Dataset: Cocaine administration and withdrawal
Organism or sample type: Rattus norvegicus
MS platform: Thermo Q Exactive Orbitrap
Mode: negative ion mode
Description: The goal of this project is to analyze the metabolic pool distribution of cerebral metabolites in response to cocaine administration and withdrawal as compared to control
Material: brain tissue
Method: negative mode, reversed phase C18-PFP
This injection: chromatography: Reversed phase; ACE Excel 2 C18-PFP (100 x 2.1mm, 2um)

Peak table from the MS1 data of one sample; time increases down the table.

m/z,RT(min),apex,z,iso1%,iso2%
862.5,0.60,1.5e4,-,-,-
994.0,0.60,1.3e4,-,-,-
754.8,0.60,1.3e4,-,-,-
612.9,0.60,1.2e4,-,-,-
483.0,0.60,1.2e4,-,-,-
820.8,0.60,1.2e4,-,-,-
907.9,0.60,7.8e3,-,-,-
707.5,0.60,5.7e3,1,58,-
128.0,0.61,3.7e4,-,-,-
842.8,0.61,3.6e4,1,58,-
938.7,0.61,3.2e4,-,-,-
799.9,0.61,3.2e4,-,-,-
750.7,0.61,3.2e4,-,-,-
971.0,0.61,3.2e4,-,-,-
764.7,0.61,3.1e4,-,-,-
895.8,0.61,3.1e4,-,-,-
613.8,0.61,3.1e4,-,-,-
702.9,0.61,3.1e4,-,-,-
567.5,0.61,3.0e4,-,-,-
581.9,0.61,2.8e4,-,-,-
463.2,0.61,2.8e4,-,-,-
941.9,0.61,2.8e4,-,-,-
426.0,0.61,2.6e4,-,-,-
980.8,0.61,2.6e4,-,-,-
303.2,0.61,2.4e4,-,-,-
797.9,0.61,2.4e4,-,-,-
610.7,0.61,2.2e4,-,-,-
618.9,0.61,2.2e4,-,-,-
160.1,0.61,2.1e4,-,-,-
775.0,0.61,2.1e4,-,-,-
660.9,0.61,2.0e4,-,-,-
961.9,0.61,2.0e4,-,-,-
894.8,0.61,2.0e4,-,-,-
845.9,0.61,1.5e4,-,-,-
901.0,0.61,1.4e4,-,-,-
934.8,0.61,1.1e4,-,-,-
955.6,0.61,1.0e4,-,-,-
415.1,0.61,7.7e3,-,-,-
354.0,0.61,5.4e3,-,-,-
548.1,0.62,3.8e4,-,-,-
711.9,0.62,3.7e4,-,-,-
835.9,0.62,3.7e4,-,-,-
849.9,0.62,3.5e4,-,-,-
646.8,0.62,3.4e4,-,-,-
701.9,0.62,3.4e4,-,-,-
839.8,0.62,3.1e4,-,-,-
541.8,0.62,3.0e4,-,-,-
788.0,0.62,2.7e4,-,-,-
976.8,0.62,2.4e4,-,-,-
484.0,0.62,2.4e4,-,-,-
562.0,0.62,2.2e4,-,-,-
960.9,0.62,1.8e4,-,-,-
478.0,0.62,1.6e4,-,-,-
469.1,0.62,1.6e4,-,-,-
841.8,0.62,1.6e4,-,-,-
821.8,0.62,1.0e4,-,-,-
575.9,0.62,8.4e3,-,-,-
190.0,0.62,8.0e3,-,-,-
328.2,0.63,2.8e4,-,-,-
256.0,0.63,1.1e4,-,-,-
307.1,0.63,3.3e4,-,-,-
413.0,0.63,2.3e4,-,-,-
198.0,0.63,2.2e4,-,-,-
309.1,0.63,1.8e4,-,-,-
182.0,0.63,1.7e4,-,-,-
815.0,0.63,1.5e4,-,-,-
339.0,0.64,2.8e4,-,-,-
266.2,0.64,2.4e4,-,-,-
272.1,0.64,2.3e4,-,-,-
249.0,0.64,2.2e4,-,-,-
485.9,0.64,2.1e4,-,-,-
521.1,0.64,2.0e4,-,-,-
543.9,0.64,1.7e4,-,-,-
247.0,0.64,1.6e4,-,-,-
635.9,0.64,1.6e4,-,-,-
419.0,0.64,1.5e4,-,-,-
912.7,0.64,1.4e4,-,-,-
534.2,0.64,1.3e4,-,-,-
278.2,0.64,1.3e4,-,-,-
614.9,0.64,1.1e4,-,-,-
598.0,0.64,3.6e4,-,-,-
504.9,0.64,3.4e4,-,-,-
790.8,0.64,3.3e4,-,-,-
997.0,0.64,3.0e4,-,-,-
377.0,0.64,2.8e4,-,-,-
563.9,0.64,2.8e4,-,-,-
770.7,0.64,2.7e4,-,-,-
482.2,0.64,2.7e4,-,-,-
826.6,0.64,2.7e4,-,-,-
873.9,0.64,2.7e4,1,52,-
785.9,0.64,2.6e4,1,64,-
749.8,0.64,2.6e4,-,-,-
330.0,0.64,2.5e4,-,-,-
817.9,0.64,2.5e4,-,-,-
420.0,0.64,2.4e4,-,-,-
473.0,0.64,2.4e4,-,-,-
657.8,0.64,2.3e4,-,-,-
822.8,0.64,2.3e4,-,-,-
833.1,0.64,2.3e4,-,-,-
663.1,0.64,2.3e4,1,67,-
